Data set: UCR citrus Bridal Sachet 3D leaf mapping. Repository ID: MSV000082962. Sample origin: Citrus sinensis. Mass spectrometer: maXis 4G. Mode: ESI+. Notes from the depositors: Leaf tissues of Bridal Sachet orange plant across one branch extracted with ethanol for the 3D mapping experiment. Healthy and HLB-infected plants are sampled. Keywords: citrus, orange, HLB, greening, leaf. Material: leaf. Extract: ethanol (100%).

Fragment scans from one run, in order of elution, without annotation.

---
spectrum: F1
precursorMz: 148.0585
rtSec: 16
peak_mz: [84.0392,102.0520,103.0516,130.0491,131.0461,148.0585]
I: [645,933,44,694,64,1000]

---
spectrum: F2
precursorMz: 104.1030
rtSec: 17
peak_mz: [86.0551,87.0388,104.1033]
I: [68,140,1000]

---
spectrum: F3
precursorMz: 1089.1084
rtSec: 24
peak_mz: [135.0636,150.0893,151.0923,152.0851,166.0753,168.1018,169.1042,232.0868,365.1119,569.9391,574.7693,584.8299,668.7454,762.2685]
I: [77,1000,93,26,31,357,104,25,27,44,26,31,25,22]

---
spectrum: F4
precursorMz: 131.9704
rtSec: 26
peak_mz: [84.9535,86.0903,87.0419,87.0916,90.9416,93.0152,111.0341,112.0420,112.9695,113.9599,120.0389,121.0333,129.0572,131.9686]
I: [57,1000,108,55,59,57,55,63,53,272,120,65,65,137]

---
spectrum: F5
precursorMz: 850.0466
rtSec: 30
peak_mz: [186.9246,245.9351,321.9173,383.7972,397.4319,449.0677,543.9613,584.9083,628.4041,675.9727,693.9799,808.0008,809.0045,850.0429]
I: [109,178,100,104,109,104,156,122,143,126,109,1000,156,387]

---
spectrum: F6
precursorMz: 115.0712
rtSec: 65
peak_mz: [90.9419,91.9418,97.0606,98.0626,100.9398,108.9599,115.0710]
I: [250,125,1000,46,79,146,561]

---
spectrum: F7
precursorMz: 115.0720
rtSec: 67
peak_mz: [90.9427,92.9403,97.0604,97.0831,100.0198,108.9560,115.0716]
I: [170,81,426,135,135,242,1000]

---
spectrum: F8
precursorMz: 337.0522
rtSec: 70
peak_mz: [84.9557,105.0130,167.0157,209.0658,252.0360,279.0341,288.9520,322.1311,337.0559]
I: [118,86,64,73,91,100,123,77,1000]

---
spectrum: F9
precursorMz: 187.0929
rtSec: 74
peak_mz: [90.9463,128.9462,149.9742,154.0321,159.9684,162.9960,163.9383,164.9385,164.9743,181.9400,187.0905]
I: [44,204,63,115,93,59,67,70,111,52,1000]

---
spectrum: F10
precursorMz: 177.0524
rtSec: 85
peak_mz: [117.0289,134.0298,145.0252,146.0270,149.0381,149.0764,167.0210,177.0542]
I: [89,65,246,53,62,74,133,1000]

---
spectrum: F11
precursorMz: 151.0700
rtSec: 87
peak_mz: [128.0178,151.0701]
I: [50,1000]

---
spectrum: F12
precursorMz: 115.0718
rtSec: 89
peak_mz: [90.9388,97.0611,100.9377,108.9564,109.9563,115.0722]
I: [25,562,20,49,26,1000]

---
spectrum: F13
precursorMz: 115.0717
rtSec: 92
peak_mz: [90.9477,97.0612,98.0634,108.9522,115.0722]
I: [51,511,55,25,1000]

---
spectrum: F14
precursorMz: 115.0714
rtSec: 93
peak_mz: [90.9410,93.0142,97.0607,108.9565,115.0715]
I: [245,62,356,123,1000]

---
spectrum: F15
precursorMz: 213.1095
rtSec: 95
peak_mz: [89.0558,125.9826,189.9858,195.1226,213.1089]
I: [185,57,95,119,1000]

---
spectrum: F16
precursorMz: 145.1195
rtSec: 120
peak_mz: [79.0438,109.0976,122.0136,127.1093,145.1196]
I: [43,1000,43,639,149]

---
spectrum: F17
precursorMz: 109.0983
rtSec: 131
peak_mz: [77.9950,81.0709,87.0022,96.0055,99.0100,109.0975]
I: [67,87,136,233,87,1000]

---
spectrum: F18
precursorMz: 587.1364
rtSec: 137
peak_mz: [142.0921,229.1230,324.2769,375.1765,387.0361,393.0448,404.0528,433.1195,458.0867,477.0687,503.1835,526.4922,585.1274,587.1416]
I: [97,89,119,119,86,104,86,119,86,93,100,86,104,1000]

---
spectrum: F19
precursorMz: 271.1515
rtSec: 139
peak_mz: [140.9681,150.1145,181.0513,194.9722,201.9897,206.9926,228.0718,228.9655,247.0933,248.0914,251.0862,252.0963,254.1712,271.1516]
I: [29,53,36,31,53,27,48,27,62,39,38,53,48,1000]

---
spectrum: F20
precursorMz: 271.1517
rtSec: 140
peak_mz: [117.0653,135.0747,158.9922,163.0360,201.0751,219.2066,223.9740,229.0215,229.0770,247.0885,271.1512]
I: [57,40,25,42,57,44,53,71,40,84,1000]

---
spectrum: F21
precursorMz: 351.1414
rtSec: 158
peak_mz: [126.9970,192.0061,207.0651,247.1297,248.1116,248.1349,253.9113,254.9250,261.0647,265.1377,271.0702,288.9449,328.9783,351.1440]
I: [206,135,82,697,101,183,135,90,142,116,139,97,86,1000]

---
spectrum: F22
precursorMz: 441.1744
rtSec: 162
peak_mz: [149.0033,159.0789,175.1116,289.0535,289.1302,290.0529,318.0339,378.0938,383.0287,387.0575,396.1475,397.1797,419.0657,441.1764]
I: [157,157,122,166,114,175,92,127,92,131,87,96,131,1000]

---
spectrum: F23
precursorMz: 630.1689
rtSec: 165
peak_mz: [129.0517,147.0631,153.0152,177.0532,303.0869,304.0901,331.1021,359.0457,377.0612,395.0663,449.1489,465.1418,476.1194,630.1700]
I: [105,209,97,178,1000,178,80,80,83,85,231,212,460,264]

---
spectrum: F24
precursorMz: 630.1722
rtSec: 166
peak_mz: [85.0238,129.0522,147.0631,153.0140,177.0520,303.0868,304.0915,331.0978,449.1479,450.1503,465.1388,476.1172,477.1183,630.1696]
I: [170,213,142,257,187,1000,188,107,370,112,206,677,111,366]

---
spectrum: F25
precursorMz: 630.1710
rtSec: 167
peak_mz: [129.0527,153.0168,177.0547,303.0869,304.0883,331.1000,341.0346,377.0630,449.1389,465.1422,476.1125,477.1287,483.1072,630.1707]
I: [73,114,102,1000,166,70,60,60,141,239,367,60,103,148]

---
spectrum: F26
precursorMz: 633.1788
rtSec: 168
peak_mz: [141.0137,149.0559,173.0144,285.0747,305.0913,331.1074,359.0193,449.1654,475.1141,478.1323,559.2618,631.1630,631.2368,633.1837]
I: [70,67,84,84,137,197,70,100,70,144,94,1000,164,993]

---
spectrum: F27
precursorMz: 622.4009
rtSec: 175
peak_mz: [81.0338,133.0840,148.1030,174.0616,191.1376,270.9773,317.0672,501.2388,530.8483,605.3760,606.3937,607.3689,620.2574,622.4066]
I: [76,102,90,87,108,96,452,102,79,396,117,175,134,1000]

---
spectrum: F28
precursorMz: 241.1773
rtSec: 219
peak_mz: [163.0360,173.0048,192.9774,192.9960,195.1260,241.1766]
I: [74,88,60,36,82,1000]

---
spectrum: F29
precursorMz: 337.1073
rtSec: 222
peak_mz: [98.9725,134.9998,220.2308,240.0119,263.0089,270.9652,280.9832,281.0093,299.0437,314.9142,321.0175,323.1074,337.1088]
I: [120,95,140,55,100,110,110,80,110,90,105,70,1000]

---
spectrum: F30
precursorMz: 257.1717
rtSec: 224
peak_mz: [167.0183,168.0236,190.9959,197.0581,202.9981,212.0423,215.1906,222.9405,235.8680,239.1480,250.9435,257.1708]
I: [96,109,48,100,109,127,65,79,118,179,131,1000]

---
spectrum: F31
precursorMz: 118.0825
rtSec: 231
peak_mz: [96.5105,115.5244,118.0829]
I: [176,110,1000]

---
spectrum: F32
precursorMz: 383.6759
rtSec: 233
peak_mz: [103.0286,113.0517,130.0628,226.1074,245.0051,271.0006,304.1395,341.1671,362.1841,368.6715,372.8497,374.6707,375.1799,383.6765]
I: [93,97,89,97,101,85,163,105,105,198,105,202,225,1000]

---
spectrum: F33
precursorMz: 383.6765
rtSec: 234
peak_mz: [181.0285,200.9945,224.9381,228.0844,289.1367,312.1473,313.1374,321.1299,329.0681,339.0898,370.1852,370.6845,374.6725,383.6757]
I: [84,78,78,87,64,78,78,78,99,81,142,99,212,1000]

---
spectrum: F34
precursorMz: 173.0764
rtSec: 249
peak_mz: [102.9702,132.0008,132.9569,148.9708,149.9363,150.0121,171.0158,173.0748]
I: [72,90,135,103,188,152,49,1000]

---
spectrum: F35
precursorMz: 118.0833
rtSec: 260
peak_mz: [98.0178,98.5120,118.0806]
I: [182,105,1000]

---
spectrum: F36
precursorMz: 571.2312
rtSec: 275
peak_mz: [117.0669,127.0347,129.0743,147.0560,159.1131,160.1260,177.1272,231.0503,323.1788,453.8311,509.7565,526.5106,527.0013,571.2279]
I: [66,58,32,37,131,56,37,35,120,30,40,43,43,1000]

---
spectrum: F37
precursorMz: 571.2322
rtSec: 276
peak_mz: [117.0653,131.0808,147.0582,159.1148,199.1073,323.1785,324.1801,327.7648,371.1526,424.3268,432.9333,526.5142,569.5327,571.2279]
I: [99,91,83,202,97,333,124,108,102,83,75,258,94,1000]

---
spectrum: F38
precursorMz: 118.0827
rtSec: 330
peak_mz: [108.9563,118.0840]
I: [113,1000]

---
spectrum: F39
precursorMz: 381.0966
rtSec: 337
peak_mz: [242.9440,274.9926,275.0855,311.0710,334.9552,336.9263,359.1727,366.0623,379.2352,381.0974]
I: [60,90,54,78,57,36,33,48,66,1000]

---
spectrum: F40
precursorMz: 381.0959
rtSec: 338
peak_mz: [123.0872,197.1088,204.9312,223.8161,225.9576,244.1434,267.0161,379.2431,381.0981]
I: [79,58,89,110,86,103,76,271,1000]

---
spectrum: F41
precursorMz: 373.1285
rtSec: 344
peak_mz: [183.0237,220.9428,229.0551,231.9525,268.0737,271.9732,302.0897,315.0835,331.0730,342.0789,343.0797,344.0893,358.1019,373.1311]
I: [109,85,91,109,88,82,100,160,82,130,360,106,94,1000]

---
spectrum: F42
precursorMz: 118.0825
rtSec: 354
peak_mz: [92.4376,93.2398,112.9869,118.0838]
I: [88,51,107,1000]

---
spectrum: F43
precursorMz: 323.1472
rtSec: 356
peak_mz: [175.1121,196.1470,198.9359,221.9309,222.8569,257.1938,277.0947,282.9556,287.1738,293.9206,297.0593,303.9598,320.3145,323.1501]
I: [139,51,102,88,78,75,75,37,102,102,71,78,71,1000]

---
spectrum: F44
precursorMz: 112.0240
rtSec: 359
peak_mz: [86.9986,87.9782,88.0084,88.0900,90.0125,93.0181,97.0023,99.0155,106.0222,112.0246]
I: [115,106,185,48,198,128,79,97,132,1000]

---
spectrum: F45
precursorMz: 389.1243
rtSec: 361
peak_mz: [133.0280,163.0738,165.0509,169.0166,197.0142,329.8843,332.0781,341.0655,345.0970,359.0738,360.0826,371.2188,374.1022,389.1261]
I: [29,51,52,61,63,30,52,139,30,288,74,29,94,1000]

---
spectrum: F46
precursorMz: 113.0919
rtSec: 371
peak_mz: [74.9040,83.0584,90.9422,92.9531,95.0819,113.0912]
I: [98,71,216,74,216,1000]

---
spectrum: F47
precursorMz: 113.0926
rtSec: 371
peak_mz: [75.0057,81.0056,84.0157,86.9709,90.0143,90.9406,90.9613,93.0165,95.0810,102.0215,106.0236,107.0209,113.0917]
I: [139,173,207,122,274,165,76,354,490,72,186,110,1000]

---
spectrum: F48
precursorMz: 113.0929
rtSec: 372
peak_mz: [85.8937,90.9403,93.0148,99.9432,100.0227,113.0925]
I: [111,222,157,51,137,1000]

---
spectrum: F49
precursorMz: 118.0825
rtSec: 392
peak_mz: [91.0211,94.9397,105.0105,118.0839]
I: [72,86,75,1000]

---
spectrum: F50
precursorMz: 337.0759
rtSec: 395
peak_mz: [136.9158,152.0520,167.0223,222.9923,226.0500,227.0447,286.9512,288.9835,297.0829,321.2510,337.0803]
I: [92,71,92,107,56,47,62,59,56,59,1000]

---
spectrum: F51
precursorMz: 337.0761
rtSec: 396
peak_mz: [80.9413,126.0865,131.0031,167.0177,176.9395,197.0037,262.9218,272.9220,285.9098,290.9784,297.0992,308.1687,335.1984,337.0718]
I: [79,62,57,45,95,48,41,88,93,74,84,64,45,1000]

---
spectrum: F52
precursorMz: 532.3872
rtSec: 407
peak_mz: [115.0351,133.0780,149.0898,166.0895,241.0655,253.1388,277.2317,279.7058,303.9484,383.0768,403.2185,515.3580,516.3575,532.3837]
I: [162,194,125,125,139,148,181,171,167,139,144,810,181,1000]

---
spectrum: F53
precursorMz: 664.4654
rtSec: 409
peak_mz: [173.0947,177.1111,233.1922,234.1943,254.9260,271.9608,307.1781,343.9085,461.8746,500.9617,519.0681,547.8439,647.4339,664.4680]
I: [76,179,88,95,92,76,76,103,92,88,88,92,309,1000]

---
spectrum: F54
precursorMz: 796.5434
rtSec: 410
peak_mz: [133.0837,209.0577,229.0241,259.2034,260.2055,275.2432,277.2105,289.0421,327.2050,505.0034,714.2263,779.5223,780.5390,796.5416]
I: [204,134,119,149,124,169,124,144,164,164,184,174,124,1000]

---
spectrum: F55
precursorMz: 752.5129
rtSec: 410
peak_mz: [117.9864,133.0813,157.0682,226.9153,234.1942,277.2141,279.1599,450.6793,599.8420,683.7199,735.4379,735.4871,736.5032,752.5190]
I: [84,117,81,93,90,93,84,84,81,93,99,174,99,1000]

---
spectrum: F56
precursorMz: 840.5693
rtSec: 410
peak_mz: [87.0413,89.0547,133.0613,133.0788,177.1073,178.1117,233.1892,277.1057,381.9557,421.2164,423.1998,461.3217,704.7645,840.5784]
I: [159,463,201,226,207,171,152,183,183,140,189,152,159,1000]

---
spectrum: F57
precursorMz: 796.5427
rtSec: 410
peak_mz: [89.0574,128.0298,133.0814,171.0685,209.1178,303.2263,453.2560,494.1652,562.0211,713.3811,779.4872,779.5279,780.5351,796.5443]
I: [128,59,74,78,48,48,48,86,67,59,122,97,76,1000]

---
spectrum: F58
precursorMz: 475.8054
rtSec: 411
peak_mz: [89.0535,133.0833,155.0959,166.0909,177.1096,188.1015,221.1369,283.1803,315.2144,326.2075,437.2358,467.2947,467.7979,475.8015]
I: [625,318,438,324,1000,318,381,307,318,608,500,636,335,403]

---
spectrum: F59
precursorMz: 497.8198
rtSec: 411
peak_mz: [89.0526,133.0812,144.0787,177.1052,210.1145,221.1369,283.1770,298.1744,309.1949,370.2355,388.2624,393.2151,489.3010,495.3332]
I: [793,478,848,793,1000,543,511,630,467,457,467,543,598,478]

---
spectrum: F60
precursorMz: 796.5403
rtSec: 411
peak_mz: [151.0081,193.1221,277.2150,278.2236,279.1630,365.2800,404.8558,441.2513,633.7936,704.0425,754.3820,779.5103,781.5134,796.5338]
I: [101,86,164,119,119,112,86,78,119,108,82,82,134,1000]
